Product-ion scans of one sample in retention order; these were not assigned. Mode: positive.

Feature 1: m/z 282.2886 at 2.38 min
         M/Z  Intensity %
      93.068           53
     110.984           50
     129.054           44
     134.976           43
     149.129           47
     158.993           51
     193.924           49
     203.034           45
     203.136           44
     211.929           42
     212.106           58
     255.892           46
     259.050           49
     280.191          100

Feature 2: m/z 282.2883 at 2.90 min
         M/Z  Intensity %
     134.988           61
     156.137          100
     162.016           73
     177.165           87
     181.059           65
     184.125           55
     184.166           58
     225.076           56
     232.081           64
     244.057           67
     251.132           58
     276.072           58
     280.083           57
     280.197           58

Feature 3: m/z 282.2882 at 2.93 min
         M/Z  Intensity %
     106.998           56
     111.077           61
     142.119          100
     145.097           55
     145.977           55
     156.136           56
     157.940           55
     158.965           63
     162.975           96
     205.004           55
     237.001           54
     248.132           64
     272.161           58
     276.866           54

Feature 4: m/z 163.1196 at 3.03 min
         M/Z  Intensity %
      76.999           21
     100.015           28
     110.037           34
     117.966           22
     127.091          100
     128.049           90
     130.997           22
     132.962           23
     137.054           52
     139.980           26
     145.103           39
     146.112           22
     149.065           28
     163.121           21

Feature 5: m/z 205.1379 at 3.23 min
         M/Z  Intensity %
     109.098            9
     114.865            9
     121.104           14
     145.113            8
     151.041            8
     152.012            7
     158.056            7
     178.118          100
     179.120           13
     180.987           11
     182.090            9
     192.091            7
     196.114            9
     201.100            7

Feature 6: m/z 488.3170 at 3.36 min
         M/Z  Intensity %
      95.080           28
     102.066           28
     291.022           32
     293.100           28
     336.263           36
     406.163           32
     413.263          100
     414.263           63
     433.043           30
     453.267           30
     470.287           70
     471.292           33
     472.302           29
     476.660           34

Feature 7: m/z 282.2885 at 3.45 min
         M/Z  Intensity %
      97.062           84
     115.089           43
     162.998           50
     167.174           46
     185.910           41
     191.088           45
     191.135           55
     193.085           48
     194.160           43
     203.104          100
     205.130           97
     221.075           44
     224.927           42
     232.145           53

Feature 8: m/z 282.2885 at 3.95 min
         M/Z  Intensity %
     140.055           87
     151.068           67
     151.984           67
     161.062           70
     165.096           67
     184.167           70
     203.100           69
     205.131           69
     240.988           69
     251.144          100
     252.724           69
     259.935           67
     280.095           75
     280.196           67

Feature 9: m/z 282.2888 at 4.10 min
         M/Z  Intensity %
     107.966           79
     132.088           79
     171.159           78
     194.112           83
     197.074           78
     197.152           76
     207.130           85
     211.130           76
     212.208           76
     217.244           88
     226.090          100
     228.138           83
     231.042           79
     280.206           83

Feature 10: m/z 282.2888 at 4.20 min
         M/Z  Intensity %
     111.078           82
     125.101           83
     127.150          100
     134.978           85
     146.996           91
     169.040           80
     175.113           87
     195.179           85
     202.045           76
     203.102           91
     216.948           80
     262.229           78
     265.176          100
     280.219           94

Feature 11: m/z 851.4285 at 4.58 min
         M/Z  Intensity %
     436.891            9
     437.192          100
     438.190           32
     453.475           11
     587.817           10
     612.755            9
     631.860           10
     685.787            9
     688.317           10
     760.288           10
     766.155           10
     774.990            9
     779.045            9
     807.279           10

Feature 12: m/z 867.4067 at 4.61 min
         M/Z  Intensity %
     107.966            6
     400.112            6
     437.202           10
     438.198            6
     453.165          100
     454.168           42
     455.169           10
     456.169            8
     457.161           10
     565.152            7
     572.215            7
     726.262            6
     771.768            6
     826.300            7

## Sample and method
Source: Cyanobacteria
MS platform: maXis
Study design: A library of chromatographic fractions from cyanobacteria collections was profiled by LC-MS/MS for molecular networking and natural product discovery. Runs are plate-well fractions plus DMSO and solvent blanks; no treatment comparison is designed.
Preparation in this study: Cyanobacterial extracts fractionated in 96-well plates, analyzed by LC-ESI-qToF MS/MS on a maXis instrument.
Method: LC-ESI-qToF MS/MS, maXis
Title: Cyanobacteria
